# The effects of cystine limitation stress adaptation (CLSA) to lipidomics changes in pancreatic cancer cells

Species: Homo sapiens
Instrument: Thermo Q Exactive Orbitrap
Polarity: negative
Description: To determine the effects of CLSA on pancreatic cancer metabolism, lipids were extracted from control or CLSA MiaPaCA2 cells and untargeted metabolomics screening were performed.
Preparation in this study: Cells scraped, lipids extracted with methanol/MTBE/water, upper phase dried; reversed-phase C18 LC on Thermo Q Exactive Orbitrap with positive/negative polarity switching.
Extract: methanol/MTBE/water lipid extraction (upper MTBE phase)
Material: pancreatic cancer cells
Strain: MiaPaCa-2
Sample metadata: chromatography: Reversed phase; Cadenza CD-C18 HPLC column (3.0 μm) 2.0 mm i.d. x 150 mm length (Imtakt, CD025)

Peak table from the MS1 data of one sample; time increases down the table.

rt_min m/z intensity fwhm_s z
26.74 452.9234 1.6e5 15 -
26.74 276.9918 1.5e5 218 -
26.74 990.7961 1.1e5 18 -
26.74 197.9639 8.8e4 36 -
26.74 241.0334 8.7e4 27 -
26.74 159.0083 8.0e4 24 -
26.74 307.0024 7.9e4 77 -
26.74 219.0879 7.1e4 39 -
26.74 231.0514 7.0e4 44 -
26.74 353.0049 6.7e4 104 -
26.74 509.2243 6.6e4 29 -
26.74 299.9194 6.6e4 19 -
26.74 459.1493 6.5e4 15 -
26.74 423.1878 6.5e4 34 -
26.74 186.1143 6.0e4 34 -
26.74 415.0216 5.8e4 70 -
26.74 331.1767 5.8e4 30 -
26.80 316.9483 5.7e5 19 -
26.80 384.9359 2.8e5 15 -
26.80 209.0048 1.9e5 107 -
26.80 230.9864 1.4e5 255 -
26.80 203.0568 1.1e5 44 -
26.80 419.0329 9.7e4 261 -
26.80 332.9223 7.9e4 72 -
26.80 178.9786 7.7e4 41 -
26.80 373.1509 7.3e4 49 -
26.80 673.4855 6.7e4 27 -
26.80 431.1556 6.3e4 16 -
26.80 191.0145 5.9e4 46 -
26.80 227.0543 5.8e4 32 -
26.80 189.0412 5.7e4 35 -
26.80 253.0107 5.6e4 134 -
26.80 242.9437 5.4e4 19 -
26.80 321.1559 5.2e4 38 -
26.84 158.9763 5.0e5 43 -
26.84 902.7267 4.9e5 14 1
26.84 1343.9022 4.4e5 11 -
26.84 776.6443 1.4e5 18 -
26.84 840.6917 1.2e5 11 -
26.84 257.0057 7.6e4 124 -
